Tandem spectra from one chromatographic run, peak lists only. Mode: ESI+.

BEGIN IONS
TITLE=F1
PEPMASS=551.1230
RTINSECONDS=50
135.0443 83
138.0650 36
145.0286 92
163.0387 999
164.0425 82
195.0875 640
196.0890 50
237.0079 33
273.0283 33
393.0502 39
411.0578 94
429.0699 122
430.0784 46
447.0812 24
END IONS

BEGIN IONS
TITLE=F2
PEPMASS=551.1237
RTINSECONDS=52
135.0444 127
145.0289 119
163.0390 999
164.0418 149
195.0874 698
196.0873 62
218.9977 32
237.0090 32
255.0141 35
273.0327 44
393.0490 58
411.0600 114
429.0687 142
430.0785 41
END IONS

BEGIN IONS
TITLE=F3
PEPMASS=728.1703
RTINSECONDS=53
135.0444 26
145.0289 25
163.0391 486
164.0428 53
185.0209 55
197.0439 23
215.0525 137
355.1025 27
359.0761 47
377.0844 999
378.0868 119
411.0588 23
429.0705 38
END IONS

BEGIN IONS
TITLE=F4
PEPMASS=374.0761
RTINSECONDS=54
117.0349 114
124.9892 49
135.0444 338
143.0018 61
145.0292 196
163.0388 999
164.0398 68
185.0127 50
215.0543 145
237.0077 80
255.0182 161
273.0287 202
359.0725 83
372.1580 60
END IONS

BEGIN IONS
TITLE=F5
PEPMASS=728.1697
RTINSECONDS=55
145.0257 26
163.0388 560
164.0430 52
185.0211 55
197.0421 29
215.0526 151
355.1024 23
359.0702 52
377.0845 999
378.0871 104
429.0723 40
END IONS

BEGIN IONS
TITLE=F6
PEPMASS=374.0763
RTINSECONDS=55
117.0332 179
124.9904 70
135.0433 260
145.0291 173
163.0390 999
164.0424 154
185.0156 61
189.0062 62
215.0533 127
237.0044 110
255.0178 180
273.0265 207
359.0759 63
372.1394 112
END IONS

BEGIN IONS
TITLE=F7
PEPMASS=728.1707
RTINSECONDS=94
163.0393 405
164.0432 44
185.0196 26
197.0425 40
215.0509 87
359.0739 38
374.0748 67
377.0837 999
378.0883 140
411.0630 35
429.0713 28
585.1078 48
END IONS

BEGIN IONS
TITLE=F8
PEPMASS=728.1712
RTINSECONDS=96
163.0389 338
164.0408 39
215.0549 83
355.1017 35
359.0734 25
374.0755 62
377.0840 999
378.0863 145
379.1009 27
405.0764 27
585.1078 32
END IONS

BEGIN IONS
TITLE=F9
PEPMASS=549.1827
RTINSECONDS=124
138.0660 54
163.0389 246
164.0421 26
195.0876 999
196.0902 113
END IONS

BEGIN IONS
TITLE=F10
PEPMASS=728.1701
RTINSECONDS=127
163.0387 311
164.0424 28
215.0507 21
355.1019 20
359.0707 28
374.0769 61
377.0840 999
378.0879 107
411.0599 29
429.0707 26
585.1111 37
END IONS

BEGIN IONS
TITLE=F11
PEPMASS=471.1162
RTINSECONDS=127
135.0436 115
145.0270 147
163.0383 999
164.0435 154
185.0093 47
195.0870 303
231.0172 64
249.0270 90
255.0223 52
273.0262 120
297.0489 50
315.0569 61
411.0632 120
429.0704 160
END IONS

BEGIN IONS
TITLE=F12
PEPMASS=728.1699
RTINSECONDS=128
163.0389 340
164.0421 39
215.0522 27
355.1026 26
359.0731 26
374.0767 54
377.0845 999
378.0875 123
411.0605 30
429.0693 24
585.1119 37
END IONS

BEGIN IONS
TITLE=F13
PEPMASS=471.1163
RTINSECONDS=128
135.0438 125
138.0655 61
145.0268 121
163.0388 999
164.0418 137
195.0879 287
231.0178 79
255.0167 63
273.0287 133
315.0622 72
393.0498 62
405.0710 62
411.0605 169
429.0681 97
END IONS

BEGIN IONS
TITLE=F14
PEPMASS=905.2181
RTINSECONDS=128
163.0385 999
164.0427 108
195.0882 291
283.0596 53
374.0761 610
375.0810 99
429.0692 61
551.1253 456
551.6251 264
552.1307 90
585.1120 191
586.1173 50
747.1440 238
748.1489 93
END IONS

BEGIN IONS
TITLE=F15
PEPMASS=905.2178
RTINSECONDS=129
163.0390 999
164.0431 108
195.0870 311
283.0605 63
374.0771 593
375.0790 86
429.0666 52
551.1232 392
551.6258 246
552.1265 94
567.1000 45
585.1103 193
747.1428 217
748.1487 67
END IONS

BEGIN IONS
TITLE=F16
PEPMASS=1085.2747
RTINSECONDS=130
163.0391 230
164.0424 26
374.0756 244
375.0796 32
377.0840 999
378.0883 180
379.0875 29
551.1248 241
551.6254 160
552.1248 81
585.1151 37
747.1442 67
748.1479 35
END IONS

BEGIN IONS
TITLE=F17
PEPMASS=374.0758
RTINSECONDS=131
117.0340 126
135.0446 295
143.0032 68
145.0283 145
163.0388 999
164.0394 96
189.0069 69
195.0896 93
203.0214 55
215.0528 70
231.0174 68
237.0085 70
255.0184 79
273.0284 183
END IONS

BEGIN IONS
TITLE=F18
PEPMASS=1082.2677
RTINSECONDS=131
163.0387 247
355.1022 25
374.0753 155
377.0840 999
378.0883 126
379.0891 20
551.1227 138
551.6248 78
552.1310 28
585.1107 25
747.1426 87
748.1470 36
END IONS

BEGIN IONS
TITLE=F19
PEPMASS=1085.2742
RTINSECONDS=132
163.0390 245
164.0426 24
374.0757 122
377.0842 999
378.0881 175
379.0865 29
551.1230 119
551.6257 47
552.1255 33
585.1113 24
747.1420 91
748.1449 41
END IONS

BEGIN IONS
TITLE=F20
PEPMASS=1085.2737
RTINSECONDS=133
163.0385 185
164.0432 21
374.0755 62
377.0841 999
378.0875 177
379.0886 21
551.1241 35
551.6238 21
747.1437 74
END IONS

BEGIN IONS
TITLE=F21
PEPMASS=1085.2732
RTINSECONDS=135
163.0390 179
374.0771 29
377.0845 999
378.0877 176
379.0892 28
747.1443 66
748.1425 29
END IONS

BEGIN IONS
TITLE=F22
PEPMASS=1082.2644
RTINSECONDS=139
163.0393 183
355.1031 38
374.0743 24
377.0842 999
378.0874 127
747.1421 69
END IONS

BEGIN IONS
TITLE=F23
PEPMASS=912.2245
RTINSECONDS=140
145.0287 50
163.0384 999
164.0399 104
177.0554 367
178.0594 59
374.0787 64
409.0219 76
557.1350 63
585.1160 73
747.1447 391
748.1467 133
761.1624 122
762.1600 51
763.1161 56
END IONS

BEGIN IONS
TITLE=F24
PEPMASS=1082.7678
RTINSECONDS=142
163.0389 194
215.0514 21
355.1029 33
377.0836 999
378.0893 133
731.1768 32
747.1461 44
END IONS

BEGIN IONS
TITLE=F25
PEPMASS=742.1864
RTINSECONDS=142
145.0264 54
163.0382 223
177.0541 337
178.0575 73
197.0414 49
199.0371 132
215.0532 100
373.0945 60
377.0851 373
378.0837 55
391.1000 999
392.1057 144
393.0490 49
393.1148 53
END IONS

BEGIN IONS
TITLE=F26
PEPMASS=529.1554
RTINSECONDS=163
135.0441 85
145.0272 91
163.0396 999
164.0417 157
194.0818 54
195.0879 913
196.0892 89
END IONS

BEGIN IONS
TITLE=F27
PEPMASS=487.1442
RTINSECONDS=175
135.0440 58
145.0280 42
163.0389 999
164.0427 102
195.0848 42
196.0917 40
197.1268 60
311.1011 75
316.1292 40
326.1225 60
327.1332 212
328.1329 49
485.1548 61
485.1924 66
END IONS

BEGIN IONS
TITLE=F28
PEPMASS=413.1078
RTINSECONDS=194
89.0398 30
111.0450 24
135.0427 178
145.0286 108
147.0452 63
150.0591 23
163.0387 999
164.0424 105
181.0451 23
195.0871 24
410.1604 45
411.1218 35
411.1604 39
411.2007 36
END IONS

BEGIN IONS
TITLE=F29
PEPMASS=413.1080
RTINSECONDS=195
117.0335 43
135.0455 145
145.0267 111
147.0477 69
163.0390 999
164.0409 96
173.0588 112
177.0566 64
201.0523 72
219.0654 153
395.1283 41
410.1605 51
411.1580 73
411.1906 49
END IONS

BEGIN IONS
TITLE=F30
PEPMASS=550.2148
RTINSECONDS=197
120.0794 54
163.0395 124
166.0927 35
167.0777 33
211.1439 999
212.1452 172
225.1471 38
229.0511 35
253.1174 33
297.0772 72
339.0888 42
547.2164 33
548.1879 85
548.2271 88
END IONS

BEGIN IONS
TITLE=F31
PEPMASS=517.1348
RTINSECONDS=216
135.0464 74
137.0215 101
145.0285 66
163.0387 999
164.0409 91
237.0559 153
241.0501 194
255.0674 126
265.0495 421
266.0521 92
283.0585 519
284.0636 117
325.0677 95
514.2015 78
END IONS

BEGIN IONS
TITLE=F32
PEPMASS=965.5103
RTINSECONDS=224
145.0495 46
163.0601 41
229.1223 39
239.1794 72
257.1529 38
267.1746 26
285.1849 999
286.1881 214
287.1917 21
303.1955 433
304.1986 100
END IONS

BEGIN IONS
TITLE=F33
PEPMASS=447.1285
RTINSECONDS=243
120.0811 61
137.0587 62
151.0735 46
163.0364 50
195.0878 86
227.0733 104
254.0810 66
255.0663 999
256.0687 176
272.0909 56
273.0808 66
285.1820 57
444.2078 54
445.1759 92
END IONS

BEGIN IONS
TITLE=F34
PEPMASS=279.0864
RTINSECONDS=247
141.0556 172
151.0394 45
169.0497 999
170.0520 54
212.0701 398
213.0756 63
235.0930 42
262.0544 47
END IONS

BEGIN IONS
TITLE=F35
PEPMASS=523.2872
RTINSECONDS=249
86.0965 114
110.0717 999
120.0801 180
163.0395 456
164.0415 198
177.0549 90
209.1028 132
227.1139 783
228.1156 91
506.1999 80
520.1805 116
521.1661 91
521.2076 110
523.2885 300
END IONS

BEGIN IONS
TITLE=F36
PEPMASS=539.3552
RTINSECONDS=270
86.0976 999
87.1004 85
120.0824 105
163.0407 218
183.0744 90
199.1807 280
227.1744 125
268.1650 208
296.1603 722
297.1649 138
381.2493 702
382.2594 123
409.2433 639
410.2456 103
END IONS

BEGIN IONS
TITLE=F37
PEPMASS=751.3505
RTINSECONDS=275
120.0812 19
163.0380 45
177.0548 27
226.1213 17
329.1718 19
436.1775 17
449.1561 29
590.3047 17
748.2632 33
748.3439 51
748.3927 33
749.2659 25
749.3229 27
751.3508 999
END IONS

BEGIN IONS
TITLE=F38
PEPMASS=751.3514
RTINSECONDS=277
120.0799 8
127.0383 11
145.0513 12
163.0370 9
229.1065 10
247.1154 36
248.1196 10
449.1616 13
465.1247 8
748.2725 8
748.4165 8
749.2924 10
749.3901 9
751.3514 999
END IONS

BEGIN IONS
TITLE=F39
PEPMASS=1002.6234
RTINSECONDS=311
152.1085 26
390.2419 63
489.3055 71
490.3110 21
572.3442 50
590.3508 46
591.3530 22
671.4075 53
689.4228 52
690.4235 32
760.4595 100
761.4637 54
873.5504 61
1002.6236 999
END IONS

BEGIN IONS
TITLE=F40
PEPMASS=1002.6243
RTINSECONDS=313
120.0830 44
163.0407 39
390.2353 39
590.3602 51
760.4695 41
1002.6221 999
END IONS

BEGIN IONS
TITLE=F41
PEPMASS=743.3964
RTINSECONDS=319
70.0687 71
183.1500 711
184.1552 100
211.1432 574
212.1471 79
219.1323 91
281.1489 970
282.1517 135
316.1862 999
317.1897 186
428.2163 312
429.2255 77
525.2708 94
526.2775 66
END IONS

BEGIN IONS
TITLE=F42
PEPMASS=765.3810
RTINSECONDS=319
86.0968 47
120.0819 80
159.0914 35
163.0392 69
428.2174 42
632.3436 74
633.3449 67
660.3341 51
678.3496 78
747.3667 69
762.3605 38
765.3762 999
END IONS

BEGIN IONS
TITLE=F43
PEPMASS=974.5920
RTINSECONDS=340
225.1231 26
974.5904 999
END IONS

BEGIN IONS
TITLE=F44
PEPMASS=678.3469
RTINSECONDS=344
383.1762 39
422.2104 45
468.2112 40
495.2585 43
565.2575 261
566.2670 135
567.2628 59
678.3462 999
END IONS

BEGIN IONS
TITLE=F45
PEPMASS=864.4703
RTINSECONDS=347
484.3032 20
703.4315 33
704.4438 19
731.4298 27
749.4371 20
864.4681 999
END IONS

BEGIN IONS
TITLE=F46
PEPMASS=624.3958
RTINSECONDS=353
393.9710 25
475.9936 24
477.9888 42
540.0049 110
558.0167 42
622.0288 999
END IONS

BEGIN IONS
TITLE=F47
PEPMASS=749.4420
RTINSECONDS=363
437.2846 12
479.2422 14
523.2807 26
590.3555 18
618.3580 12
636.3600 118
637.3641 58
705.4096 20
749.4416 999
END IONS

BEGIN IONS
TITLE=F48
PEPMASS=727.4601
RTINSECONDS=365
72.0822 156
157.1342 169
185.1294 125
285.1793 94
295.1655 422
313.1760 623
314.1787 139
384.2469 154
394.2341 876
395.2354 261
412.2448 999
413.2473 330
483.2820 941
484.2826 264
END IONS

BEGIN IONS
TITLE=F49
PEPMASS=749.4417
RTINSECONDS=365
523.2748 17
590.3489 29
591.3619 20
592.3344 22
619.3455 10
636.3583 175
637.3644 71
638.3589 17
705.4147 22
731.4449 13
749.4418 999
END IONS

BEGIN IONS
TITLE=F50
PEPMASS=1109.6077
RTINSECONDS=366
313.1744 170
381.2130 204
394.2304 227
412.2440 626
413.2510 161
466.2997 152
483.2807 999
484.2834 281
596.3669 585
597.3658 209
627.3328 134
698.3782 139
709.4551 230
710.4520 113
END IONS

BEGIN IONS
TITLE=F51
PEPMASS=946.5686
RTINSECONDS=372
338.1660 103
832.4830 120
946.5685 999
END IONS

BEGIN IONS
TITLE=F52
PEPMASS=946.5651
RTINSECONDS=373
832.4869 112
833.4833 59
946.5657 999
END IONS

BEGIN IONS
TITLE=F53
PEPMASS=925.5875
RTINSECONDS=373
196.0966 210
281.1869 220
309.1820 706
310.1852 171
408.2506 741
491.2859 877
492.2907 198
509.2964 441
590.3562 999
591.3555 259
608.3672 332
679.4020 874
680.4027 333
792.4934 168
END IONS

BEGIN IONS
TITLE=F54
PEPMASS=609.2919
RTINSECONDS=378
119.0854 701
129.0565 49
135.0790 220
138.0649 69
195.0876 999
196.0947 86
437.1922 110
438.1944 57
END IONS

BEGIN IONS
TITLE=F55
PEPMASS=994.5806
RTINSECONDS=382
313.1759 151
394.2342 244
399.2259 81
412.2447 638
413.2469 147
483.2820 999
484.2870 306
512.3094 233
513.3076 80
583.3446 197
596.3635 416
597.3682 222
709.4465 180
710.4685 100
END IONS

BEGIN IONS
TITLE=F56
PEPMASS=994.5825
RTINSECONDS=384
313.1767 124
394.2338 260
395.2424 73
399.2254 119
412.2433 719
413.2480 171
483.2824 999
484.2826 383
512.3067 219
513.3128 97
583.3493 131
596.3636 356
597.3694 166
709.4521 106
END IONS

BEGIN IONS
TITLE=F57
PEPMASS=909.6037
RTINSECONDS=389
182.1184 639
295.2032 999
394.2708 833
395.2751 206
477.3070 921
478.3134 316
495.3187 611
496.3228 236
576.3762 960
577.3801 559
594.3880 456
665.4227 757
666.4268 412
778.5054 299
END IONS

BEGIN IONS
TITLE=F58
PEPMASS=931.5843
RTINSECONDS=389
818.5006 54
931.5862 999
END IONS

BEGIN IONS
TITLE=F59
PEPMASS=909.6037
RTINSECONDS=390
182.1179 595
295.2021 829
394.2702 616
395.2742 187
477.3080 858
478.3113 205
495.3176 508
496.3196 176
576.3759 999
577.3741 280
594.3830 269
595.3892 187
665.4246 688
666.4275 330
END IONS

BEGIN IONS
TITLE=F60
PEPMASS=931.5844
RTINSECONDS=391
86.0964 32
297.2210 35
302.1555 40
325.2130 131
326.2155 58
377.1825 180
378.1849 67
438.3002 118
439.3009 67
551.3925 30
931.5847 999
END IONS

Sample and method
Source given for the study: food metagenome
Mass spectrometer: maXis
Preparation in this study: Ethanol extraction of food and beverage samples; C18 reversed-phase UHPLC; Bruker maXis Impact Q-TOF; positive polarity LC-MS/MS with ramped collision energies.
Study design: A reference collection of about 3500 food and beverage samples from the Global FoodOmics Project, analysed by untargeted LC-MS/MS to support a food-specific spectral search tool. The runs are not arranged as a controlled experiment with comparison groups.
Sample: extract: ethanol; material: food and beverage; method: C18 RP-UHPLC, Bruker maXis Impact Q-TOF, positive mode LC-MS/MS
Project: Global Foodomics dataset 3500
